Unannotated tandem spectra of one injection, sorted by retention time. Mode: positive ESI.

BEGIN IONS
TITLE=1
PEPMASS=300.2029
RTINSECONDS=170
70.0698 507
84.0864 176
86.1008 999
110.0749 320
116.0748 474
120.0851 175
129.1059 200
130.0894 237
141.1057 438
147.1165 135
156.0817 181
157.1362 224
162.0585 236
189.1287 154
END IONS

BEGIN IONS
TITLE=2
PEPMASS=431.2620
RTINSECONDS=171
70.0704 255
86.1013 582
110.0754 299
129.1078 227
136.0793 484
143.1214 317
162.0582 679
173.1323 187
187.1477 624
208.0637 374
217.1220 999
223.1105 227
229.1583 461
282.0305 337
END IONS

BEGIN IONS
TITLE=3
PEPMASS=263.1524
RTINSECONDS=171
70.0705 72
72.0867 172
84.0850 88
86.1002 87
103.0588 84
104.0573 158
110.0761 119
116.0754 165
117.0386 96
120.0849 999
121.0888 74
145.0318 251
170.0628 77
177.0591 314
END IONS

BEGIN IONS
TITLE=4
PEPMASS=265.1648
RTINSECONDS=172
70.0711 50
72.0862 285
91.0587 47
103.0586 68
104.0589 68
116.0750 91
117.0369 45
120.0849 999
121.0879 82
145.0320 229
149.0639 77
166.0905 130
177.0588 286
221.0575 44
END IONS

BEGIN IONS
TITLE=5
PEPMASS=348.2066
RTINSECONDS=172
72.0862 804
86.1013 668
104.0568 214
110.0759 332
129.1066 297
130.0902 293
136.0795 435
147.1166 204
150.0626 389
159.0957 230
162.0591 201
171.1532 999
201.1277 239
249.1296 235
END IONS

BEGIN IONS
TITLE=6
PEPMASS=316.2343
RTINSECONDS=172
72.0864 123
86.1015 216
110.0752 63
132.0480 64
150.0592 68
151.0645 61
171.1533 180
173.1330 198
231.0795 263
233.1419 138
259.1224 344
277.1327 999
284.1169 184
302.1281 351
END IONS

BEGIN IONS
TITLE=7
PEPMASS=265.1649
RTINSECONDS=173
70.0710 32
72.0862 272
103.0586 87
116.0751 115
120.0850 999
121.0888 91
166.0895 94
177.0658 43
221.0596 50
247.0750 31
END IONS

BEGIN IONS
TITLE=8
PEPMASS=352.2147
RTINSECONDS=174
84.0859 259
86.1009 910
110.0760 325
129.1060 495
130.0907 227
136.0798 358
141.1071 296
143.1221 319
156.1057 512
173.1327 264
187.1476 581
201.1268 999
215.1415 380
261.1573 284
END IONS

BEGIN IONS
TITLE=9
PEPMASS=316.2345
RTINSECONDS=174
70.0704 80
72.0863 225
86.1013 362
110.0758 122
136.0806 107
159.1164 343
171.1528 204
173.1326 226
231.0786 327
233.1420 90
259.1216 357
277.1321 999
284.1184 112
302.1281 249
END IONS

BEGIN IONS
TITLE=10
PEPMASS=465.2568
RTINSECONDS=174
70.0705 408
104.0571 444
129.1072 391
130.0903 328
147.1160 301
169.1371 999
197.1321 485
199.1122 429
204.1376 475
227.1059 416
268.1664 242
305.1840 795
328.1555 328
399.7247 322
END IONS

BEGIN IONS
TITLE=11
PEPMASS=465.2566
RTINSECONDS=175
70.0707 391
100.0807 253
104.0579 488
129.1060 314
130.0906 362
147.1160 325
169.1011 261
169.1372 999
197.1319 429
199.1110 269
204.1371 451
227.1060 498
305.1844 659
399.7236 226
END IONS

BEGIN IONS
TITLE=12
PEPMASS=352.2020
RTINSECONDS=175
70.0700 137
84.0866 185
86.1014 999
110.0760 133
129.1065 464
136.0802 524
143.1225 501
165.0589 376
173.1333 281
182.0852 417
193.1012 144
201.1255 340
215.1412 278
239.1053 175
END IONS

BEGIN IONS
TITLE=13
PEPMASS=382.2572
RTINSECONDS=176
86.1018 121
110.0755 999
111.0790 46
129.1062 42
136.0797 62
138.0697 76
165.0599 42
173.1319 134
178.1376 535
179.1409 47
182.0847 65
223.1589 634
224.1609 67
251.1538 125
END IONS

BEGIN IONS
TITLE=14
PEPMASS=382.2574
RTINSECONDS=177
86.1015 243
110.0754 999
129.1046 90
136.0797 189
156.0835 93
159.0954 76
165.0585 104
173.1320 292
178.1386 472
182.0849 168
188.0753 114
223.1589 666
251.1555 96
269.1135 97
END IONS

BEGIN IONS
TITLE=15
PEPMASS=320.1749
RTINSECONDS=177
72.0862 160
86.1015 208
110.0745 81
114.0963 156
129.1070 45
130.0903 56
136.0805 42
143.1217 152
150.0620 58
159.1173 999
160.1196 88
173.1336 88
187.1122 54
277.1337 127
END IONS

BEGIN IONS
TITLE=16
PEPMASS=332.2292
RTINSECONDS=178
72.0864 109
74.0654 94
86.1019 101
101.0759 118
105.0619 72
120.0853 142
128.1113 241
129.1084 90
132.0487 281
173.1327 999
174.1358 85
187.1479 80
244.1119 86
330.1220 119
END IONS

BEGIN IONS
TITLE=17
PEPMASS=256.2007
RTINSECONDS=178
94.0703 30
96.0857 62
108.0857 62
120.0846 43
122.1014 38
124.1166 35
192.1780 40
218.1577 34
220.1731 594
221.1767 68
238.1838 999
239.1859 106
END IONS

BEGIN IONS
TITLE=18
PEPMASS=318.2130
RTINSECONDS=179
72.0863 101
84.0851 85
86.1016 274
102.0962 184
110.0760 75
114.0961 130
120.0850 71
123.1208 83
128.1117 53
159.1167 999
160.1206 76
170.0645 66
173.1327 267
187.1116 62
END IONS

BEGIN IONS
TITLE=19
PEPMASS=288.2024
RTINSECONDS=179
72.0863 307
84.0864 31
86.1020 203
120.0861 30
129.1065 999
130.1095 59
132.1060 75
143.1225 108
157.1010 45
END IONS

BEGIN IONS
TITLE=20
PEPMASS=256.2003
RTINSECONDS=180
96.0853 55
107.0891 48
108.0849 56
110.0762 38
110.1011 34
120.0845 52
122.1016 40
124.1159 46
192.1772 33
220.1730 565
221.1765 48
238.1834 999
239.1851 161
END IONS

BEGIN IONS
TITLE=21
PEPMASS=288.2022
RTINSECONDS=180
72.0859 371
84.0855 40
86.1022 237
110.0766 42
120.0848 68
129.1063 999
130.0706 37
130.1089 61
132.1064 76
143.1219 94
144.0847 37
157.1012 43
168.0845 41
170.0993 144
END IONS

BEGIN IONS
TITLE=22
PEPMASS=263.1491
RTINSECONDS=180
70.0703 54
84.0858 39
103.0584 134
116.0747 279
120.0850 999
121.0890 67
190.0538 32
END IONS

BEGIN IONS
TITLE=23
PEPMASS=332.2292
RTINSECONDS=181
72.0865 100
84.0860 125
86.1011 241
105.0619 224
110.0758 122
120.0853 178
132.0487 999
133.0530 118
147.1160 118
157.1377 105
173.1325 487
216.1162 110
244.1121 358
330.1226 390
END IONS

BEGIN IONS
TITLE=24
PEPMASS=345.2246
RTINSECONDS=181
72.0861 570
86.1007 389
127.0921 211
129.1067 309
130.0905 183
141.1067 428
142.0905 271
166.0903 501
169.1018 368
187.1118 999
200.1434 185
212.0948 381
229.1215 233
329.1165 197
END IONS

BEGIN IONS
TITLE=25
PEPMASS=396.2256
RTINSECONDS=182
70.0719 135
84.0857 183
86.1016 724
110.0748 240
120.0850 899
136.0807 437
142.1274 134
165.0583 231
169.1367 138
182.0841 338
187.1485 999
283.1334 237
334.1797 270
352.1889 677
END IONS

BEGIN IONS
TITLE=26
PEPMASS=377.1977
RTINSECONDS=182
70.0704 213
86.1009 275
110.0763 220
120.0862 277
125.0754 194
130.0894 161
136.0797 308
146.0642 263
188.0741 211
218.1064 280
227.1222 430
263.1417 459
301.1201 999
343.1317 741
END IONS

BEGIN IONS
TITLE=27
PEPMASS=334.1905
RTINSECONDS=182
70.0706 193
84.0859 163
86.1014 999
110.0755 234
120.0850 512
129.1059 263
130.0901 209
147.1170 194
150.0629 192
157.1375 543
173.1326 717
219.1373 305
263.1429 273
289.2037 241
END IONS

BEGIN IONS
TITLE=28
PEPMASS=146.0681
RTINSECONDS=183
77.0429 45
91.0593 68
105.0502 104
117.0620 116
118.0690 59
128.0536 999
129.0506 304
130.0458 37
END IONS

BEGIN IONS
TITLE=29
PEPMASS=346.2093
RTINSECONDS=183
72.0859 410
86.1017 574
110.0750 186
127.0905 213
132.1055 318
141.1058 281
142.0905 397
146.0634 212
155.1223 186
169.1014 225
187.1112 999
188.0960 189
201.1275 967
212.0965 238
END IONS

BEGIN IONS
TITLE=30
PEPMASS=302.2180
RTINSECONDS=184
72.0861 371
86.1013 293
110.0746 113
120.0856 115
132.0856 175
132.1060 377
143.1221 307
144.0854 225
146.0638 426
159.0959 444
170.0642 141
188.0744 999
203.1423 179
205.0989 105
END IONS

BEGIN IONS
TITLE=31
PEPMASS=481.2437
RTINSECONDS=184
86.1014 413
120.0850 975
129.1071 372
132.1061 385
136.0802 381
146.0638 383
157.1013 654
166.0899 728
189.0913 981
189.1275 999
217.0856 652
277.1217 756
279.1370 358
288.1947 872
END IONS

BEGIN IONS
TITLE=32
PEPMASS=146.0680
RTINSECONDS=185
77.0446 30
91.0583 131
101.0435 39
105.0481 91
117.0615 124
118.0676 69
128.0537 999
129.0502 290
130.0472 50
END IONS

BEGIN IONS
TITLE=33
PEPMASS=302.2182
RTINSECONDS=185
72.0862 414
86.1009 160
130.0696 81
132.0854 198
132.1063 302
143.1223 283
144.0843 183
146.0641 366
157.1367 80
159.0959 458
170.0640 115
188.0743 999
203.1418 169
205.0982 105
END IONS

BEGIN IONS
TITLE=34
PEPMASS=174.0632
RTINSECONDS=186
91.0596 65
104.0536 70
105.0505 36
117.0602 49
118.0694 90
128.0536 999
129.0520 162
132.0483 409
146.0638 781
147.0673 61
END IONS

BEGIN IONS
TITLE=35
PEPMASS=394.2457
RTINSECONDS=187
70.0709 267
72.0855 121
86.1015 999
120.0849 318
136.0793 350
146.0646 144
147.1172 96
165.0578 105
167.0866 92
181.1028 100
182.0845 191
185.1685 572
263.1451 99
279.1370 573
END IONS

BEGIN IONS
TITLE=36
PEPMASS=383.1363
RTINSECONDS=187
136.0798 35
146.0641 999
147.0675 96
174.0589 286
192.0690 345
193.0719 35
336.1947 40
END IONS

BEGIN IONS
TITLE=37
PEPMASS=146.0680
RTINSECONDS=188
77.0434 37
91.0590 181
95.0538 34
101.0429 35
105.0491 97
117.0613 93
118.0692 53
128.0535 999
129.0503 310
130.0456 44
146.0641 340
END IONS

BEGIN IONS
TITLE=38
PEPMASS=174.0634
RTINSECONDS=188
91.0588 88
104.0548 100
105.0488 40
117.0634 34
118.0689 84
128.0536 999
129.0507 130
132.0480 388
133.0518 36
146.0642 799
147.0681 60
END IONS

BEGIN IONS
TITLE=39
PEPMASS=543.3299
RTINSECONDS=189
70.0701 91
86.1016 270
110.0750 93
129.1055 119
136.0791 184
146.0638 101
173.1315 110
183.1160 196
193.1008 163
201.1250 157
213.0904 159
215.1436 82
230.1167 999
231.1194 86
END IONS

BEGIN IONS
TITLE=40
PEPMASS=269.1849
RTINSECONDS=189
93.0748 475
95.0900 556
105.0745 684
107.0901 680
109.1059 430
119.0903 514
133.1051 999
135.0846 450
145.1048 396
147.1203 608
149.1007 419
173.1360 516
179.1096 611
191.1470 420
END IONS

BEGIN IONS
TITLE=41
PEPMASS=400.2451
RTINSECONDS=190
70.0702 72
72.0865 213
84.0860 201
86.1010 173
110.0761 82
129.1064 999
169.1003 103
187.1118 117
201.1275 623
202.1296 77
215.1434 599
216.1458 74
229.1220 149
240.1379 344
END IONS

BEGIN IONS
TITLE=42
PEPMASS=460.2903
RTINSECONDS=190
86.1015 542
110.0753 105
120.0852 165
130.0535 335
136.0791 99
147.0803 745
173.1318 999
174.1362 99
201.1277 470
229.1223 120
229.1575 109
231.1018 102
243.1379 169
260.1641 266
END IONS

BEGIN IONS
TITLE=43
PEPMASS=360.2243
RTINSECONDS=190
70.0708 192
72.0861 455
86.1015 999
110.0763 365
120.0864 287
129.1055 290
130.0883 189
132.1061 321
143.1219 247
185.1694 264
197.1334 215
201.1263 341
243.1376 258
247.1147 361
END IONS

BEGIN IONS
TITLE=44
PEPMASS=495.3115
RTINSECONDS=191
100.0801 157
112.1164 263
129.1425 164
155.1217 356
225.0944 270
253.0892 124
350.1775 161
421.2139 407
422.2176 107
452.2563 305
466.2719 999
467.2748 354
478.2717 434
479.2744 148
END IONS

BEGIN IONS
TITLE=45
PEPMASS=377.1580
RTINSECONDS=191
120.0849 54
172.0907 153
198.0690 37
200.0854 59
216.0788 95
243.0908 999
244.0926 100
359.1375 50
END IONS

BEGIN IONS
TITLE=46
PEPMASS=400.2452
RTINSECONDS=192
70.0706 186
72.0863 254
84.0870 225
86.1014 505
110.0752 228
120.0846 157
129.1066 999
143.1226 138
146.0643 174
183.1530 246
201.1264 455
215.1419 537
240.1381 349
398.2289 160
END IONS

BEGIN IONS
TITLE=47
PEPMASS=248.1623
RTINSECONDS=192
84.0857 130
91.0590 80
103.0591 65
107.0536 88
112.1164 204
113.0746 114
120.0607 67
131.0539 127
155.1222 648
179.0899 67
182.0761 98
210.0717 151
225.0943 999
226.0978 128
END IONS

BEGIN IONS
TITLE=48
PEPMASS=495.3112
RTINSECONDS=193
100.0801 144
112.1162 271
129.1427 200
155.1221 433
225.0941 329
253.0889 145
350.1774 176
421.2134 401
422.2173 130
452.2555 290
466.2715 999
467.2755 370
478.2714 483
479.2757 167
END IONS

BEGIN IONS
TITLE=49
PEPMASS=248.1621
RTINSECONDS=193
84.0855 124
91.0592 145
107.0535 115
112.1168 273
113.0752 123
119.0528 81
120.0612 122
131.0532 138
133.1053 167
155.1216 570
182.0775 77
210.0720 168
225.0947 999
226.0975 157
END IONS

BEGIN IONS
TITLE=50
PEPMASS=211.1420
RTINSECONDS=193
79.0594 149
81.0747 231
91.0588 336
95.0539 164
105.0745 597
107.0903 143
109.0688 478
109.1050 134
119.0906 188
133.1046 999
137.0632 151
147.1203 203
151.1165 447
155.0747 138
END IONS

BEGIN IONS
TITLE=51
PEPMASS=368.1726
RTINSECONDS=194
72.0870 194
110.0760 454
120.0852 440
128.1106 176
130.0692 223
132.0850 316
136.0791 419
144.0847 347
159.0956 999
162.0592 150
166.0902 423
170.0637 193
173.1323 339
267.1372 237
END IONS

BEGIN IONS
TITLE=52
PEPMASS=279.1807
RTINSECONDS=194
69.0758 77
86.1010 999
87.1047 54
103.0582 64
110.0754 42
120.0851 971
121.0881 55
146.0642 36
166.0904 112
167.1103 62
END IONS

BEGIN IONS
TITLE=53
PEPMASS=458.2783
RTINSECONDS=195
136.0799 187
205.1373 158
206.1210 951
207.1249 151
221.1326 203
222.1155 999
223.1192 153
276.2095 143
277.1947 157
292.2053 188
293.1891 173
294.2219 140
310.2152 127
441.2409 206
END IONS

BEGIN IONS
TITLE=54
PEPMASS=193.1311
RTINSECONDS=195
91.0583 79
105.0749 141
107.0540 35
118.0686 62
128.0539 573
129.0549 86
132.0490 180
133.1056 142
135.0477 64
146.0641 999
147.0670 154
END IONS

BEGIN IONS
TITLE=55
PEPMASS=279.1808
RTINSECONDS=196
69.0757 114
86.1013 999
87.1037 36
120.0849 566
121.0881 63
166.0911 91
END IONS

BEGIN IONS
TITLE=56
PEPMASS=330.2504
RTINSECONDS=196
72.0862 999
84.0853 56
86.1012 158
110.0758 67
132.1062 137
164.0744 113
165.0787 144
171.1528 904
172.1543 74
173.1318 60
185.1683 60
199.1482 113
231.1735 225
268.1005 54
END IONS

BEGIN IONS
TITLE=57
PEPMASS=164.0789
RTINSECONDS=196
91.0589 317
94.0698 357
104.0542 361
105.0497 102
116.0541 120
117.0603 133
118.0692 519
119.0528 147
122.0641 999
123.0675 80
128.0533 69
136.0795 155
146.0640 414
162.0589 85
END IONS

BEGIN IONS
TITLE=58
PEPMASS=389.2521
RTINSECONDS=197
84.0502 63
86.1012 692
120.0859 105
129.1061 71
136.0794 169
143.1232 106
164.0739 71
173.1325 999
174.1353 95
185.1306 78
189.1272 126
201.1267 206
229.1591 60
319.1363 63
END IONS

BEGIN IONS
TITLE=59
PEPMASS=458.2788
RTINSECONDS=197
86.1010 491
110.0758 460
120.0854 624
129.1069 317
136.0791 949
173.1326 451
197.1334 390
201.1280 296
206.1216 881
215.1431 299
222.1161 999
229.1220 277
246.1256 263
247.1127 459
END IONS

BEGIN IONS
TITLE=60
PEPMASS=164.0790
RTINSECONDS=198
91.0588 437
94.0700 489
104.0539 403
105.0496 135
116.0541 148
117.0608 250
118.0698 523
119.0538 180
122.0643 999
123.0678 96
136.0795 145
144.0475 103
146.0638 416
162.0583 141
END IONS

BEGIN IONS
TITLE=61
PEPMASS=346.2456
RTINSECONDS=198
74.0654 67
84.0851 36
86.1015 319
101.0751 79
110.0754 47
120.0840 57
124.1164 32
129.1054 59
136.0786 33
142.1260 200
143.1235 117
187.1481 999
188.1508 101
END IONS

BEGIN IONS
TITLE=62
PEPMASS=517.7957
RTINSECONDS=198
127.0910 871
130.0904 359
136.0797 972
143.1216 432
147.1170 423
155.0853 999
159.1154 396
171.1163 517
187.1118 463
201.1267 570
224.1065 361
229.1216 350
242.1169 470
286.1419 671
END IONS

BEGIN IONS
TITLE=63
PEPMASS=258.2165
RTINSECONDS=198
81.0752 42
95.0904 41
222.1888 351
223.1925 50
240.1990 999
241.2019 115
END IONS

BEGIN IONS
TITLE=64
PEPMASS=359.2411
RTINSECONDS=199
86.1014 755
120.0848 138
132.1052 220
138.0963 150
141.1064 702
155.1211 905
166.0903 260
183.1167 414
187.1127 172
188.0740 226
200.1425 999
212.0943 190
229.1239 145
229.1570 173
END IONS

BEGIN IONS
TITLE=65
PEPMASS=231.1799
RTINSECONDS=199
72.0864 999
73.0900 37
86.1012 158
132.1069 101
END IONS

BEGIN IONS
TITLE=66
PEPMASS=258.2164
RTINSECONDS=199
95.0910 58
222.1896 364
223.1915 53
240.1991 999
241.2023 121
END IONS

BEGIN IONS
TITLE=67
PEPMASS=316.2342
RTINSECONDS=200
86.1013 999
87.1041 50
110.0754 101
114.0946 39
120.0851 129
132.1067 59
146.0646 59
157.1378 719
158.1411 44
166.0658 51
185.1337 54
188.0731 82
234.1270 38
251.1557 54
END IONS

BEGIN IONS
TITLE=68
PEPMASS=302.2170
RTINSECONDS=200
84.0850 34
86.1012 903
87.1055 57
120.0856 47
129.1069 66
132.1062 154
143.1220 999
144.1246 62
166.9834 47
171.1152 51
189.1266 92
195.0138 42
END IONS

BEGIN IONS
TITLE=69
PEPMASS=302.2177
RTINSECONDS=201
69.0754 41
70.0709 33
75.0607 46
84.0853 34
86.1014 999
87.1045 40
120.0851 54
129.1064 65
132.1060 139
143.1218 794
144.1235 46
171.1177 35
189.1263 57
263.1418 40
END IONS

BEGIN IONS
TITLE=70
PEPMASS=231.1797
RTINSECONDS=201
72.0864 999
73.0913 88
86.1005 281
91.0595 53
120.0840 48
132.1085 160
161.0755 104
187.0930 119
205.1013 310
END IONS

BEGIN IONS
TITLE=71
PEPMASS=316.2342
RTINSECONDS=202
70.0714 47
86.1014 933
120.0854 125
132.1064 250
144.0865 80
146.0643 382
157.1369 349
159.0961 107
185.1304 50
188.0739 999
203.1417 154
205.0996 131
287.1222 97
305.1297 66
END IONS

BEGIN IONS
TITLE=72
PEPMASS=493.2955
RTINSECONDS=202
70.0705 234
86.1012 357
120.0856 364
136.0797 311
155.1231 332
173.1330 233
187.1471 299
215.1429 241
229.1580 959
229.2054 226
237.1265 474
251.0739 308
265.0896 999
279.1360 655
END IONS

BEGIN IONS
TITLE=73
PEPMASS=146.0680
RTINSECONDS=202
105.0488 36
128.0535 999
129.0507 254
130.0466 36
END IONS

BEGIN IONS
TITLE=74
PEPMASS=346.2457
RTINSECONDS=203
74.0658 57
86.1012 317
101.0754 118
123.0479 77
132.1063 36
142.1270 170
143.1224 91
169.1387 43
187.1479 999
188.1519 76
215.1418 37
233.1519 35
245.1894 59
275.1502 86
END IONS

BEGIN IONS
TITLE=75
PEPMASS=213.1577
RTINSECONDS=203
79.0600 154
81.0756 42
91.0590 103
93.0746 400
95.0535 63
105.0499 103
105.0740 98
107.0901 221
109.0692 64
133.1050 240
135.1211 999
136.1254 72
151.1173 62
177.1312 62
END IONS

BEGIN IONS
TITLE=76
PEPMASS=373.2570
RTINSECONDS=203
84.0495 188
86.1009 999
102.0601 126
110.0761 109
120.0844 213
132.1064 265
146.0641 232
196.1484 171
197.1329 563
215.1428 454
242.1539 384
243.1384 232
312.1628 110
315.1730 226
END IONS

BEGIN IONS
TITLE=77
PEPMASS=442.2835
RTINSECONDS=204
72.0862 51
107.0535 112
149.0637 42
205.1369 171
206.1211 999
207.1244 136
220.1368 73
223.1475 43
276.2102 118
277.1946 156
294.2208 109
425.2459 87
END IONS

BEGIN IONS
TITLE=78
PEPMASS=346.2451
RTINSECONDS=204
74.0657 139
86.1012 773
110.0766 122
120.0850 90
132.1054 281
142.1267 265
143.1238 59
152.1101 63
169.1372 92
187.1475 999
188.1495 95
215.1418 188
233.1530 432
275.1476 79
END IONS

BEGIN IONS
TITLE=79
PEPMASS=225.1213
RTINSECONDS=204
91.0583 429
105.0751 219
107.0540 93
107.0903 103
117.0746 198
119.0897 832
125.0639 102
131.0907 94
133.1058 140
137.1000 371
145.0519 177
162.0576 372
163.0624 999
164.0633 112
END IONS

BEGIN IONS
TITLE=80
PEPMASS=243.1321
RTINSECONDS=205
86.1010 90
91.0586 259
105.0740 133
110.0763 174
117.0735 94
119.0895 999
120.0927 82
125.0636 101
133.1054 348
137.1004 629
143.0891 77
161.1003 214
165.0952 199
179.1102 216
END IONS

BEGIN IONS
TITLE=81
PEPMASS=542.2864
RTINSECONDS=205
86.1014 524
187.1479 699
200.0958 395
218.1065 712
236.1158 513
265.1576 999
269.1526 380
279.1381 368
279.1730 844
293.1538 399
295.1677 699
313.1791 917
331.1898 419
458.2314 589
END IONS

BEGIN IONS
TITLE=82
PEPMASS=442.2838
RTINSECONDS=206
72.0862 57
107.0534 121
149.0641 44
205.1371 179
206.1212 999
207.1244 136
220.1366 71
223.1481 45
276.2101 111
277.1948 148
294.2207 98
425.2461 78
END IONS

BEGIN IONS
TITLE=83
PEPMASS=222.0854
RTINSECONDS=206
107.0535 39
116.0537 70
134.0640 103
144.0486 175
148.0434 62
162.0589 999
163.0623 64
END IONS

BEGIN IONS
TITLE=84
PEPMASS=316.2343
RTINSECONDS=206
86.1016 999
87.1046 69
120.0851 34
132.1063 121
146.0638 38
157.1373 665
158.1416 47
159.0949 66
172.1135 57
185.1337 49
188.0751 93
245.1890 78
314.2117 38
END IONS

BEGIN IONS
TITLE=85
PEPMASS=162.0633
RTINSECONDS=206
89.0438 344
92.0546 44
94.0701 64
105.0477 36
116.0537 999
117.0584 71
120.0476 122
134.0637 100
144.0489 537
145.0546 52
END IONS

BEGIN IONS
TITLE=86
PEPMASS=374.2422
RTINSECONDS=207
84.0496 89
86.1013 999
102.0586 130
110.0749 74
116.0751 220
120.0853 495
132.1066 375
143.1226 134
157.1380 423
158.1403 64
197.1325 365
215.1437 261
233.1686 113
243.1372 519
END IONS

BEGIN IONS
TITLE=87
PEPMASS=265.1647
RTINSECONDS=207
72.0864 554
103.0594 37
120.0848 999
121.0875 60
166.0905 187
END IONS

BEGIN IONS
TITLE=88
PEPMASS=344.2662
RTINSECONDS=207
70.0707 73
72.0868 196
86.1012 999
87.1051 47
132.1066 60
183.1532 48
185.1687 554
186.1694 37
187.1473 74
213.1639 45
229.1582 276
230.1614 37
233.1549 55
245.1889 107
END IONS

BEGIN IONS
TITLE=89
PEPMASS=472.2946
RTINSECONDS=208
137.0634 197
205.1377 146
206.1212 999
207.1245 142
235.1473 177
236.1317 901
237.1343 152
276.2109 128
277.1950 184
294.2209 139
306.2212 144
307.2054 159
324.2311 117
455.2574 178
END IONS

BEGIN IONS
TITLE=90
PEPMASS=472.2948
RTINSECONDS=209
72.0860 106
137.0639 199
205.1373 145
206.1213 999
207.1248 137
235.1483 183
236.1312 967
237.1351 155
276.2108 109
277.1950 175
294.2209 114
306.2200 119
307.2053 157
455.2565 155
END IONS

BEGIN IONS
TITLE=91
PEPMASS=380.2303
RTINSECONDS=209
74.0655 43
86.1014 216
101.0753 85
120.0849 86
142.1267 171
143.1230 67
166.0912 41
187.1479 999
188.1515 92
215.1427 32
END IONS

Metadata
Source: Mus musculus
Acquired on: impact
This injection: treatment: Trypanosoma cruzi infection (CL+Luc); material: feces; method: LC-MS C18 positive ESI, maXis Impact; health: Chagas disease (infected); time: day 28 post-infection; latitude and longitude as deposited: 32.84 N, 117.26 W; infection phase: post; extract: 50% methanol
Tags: Chagas, fecal, Trypanosoma cruzi
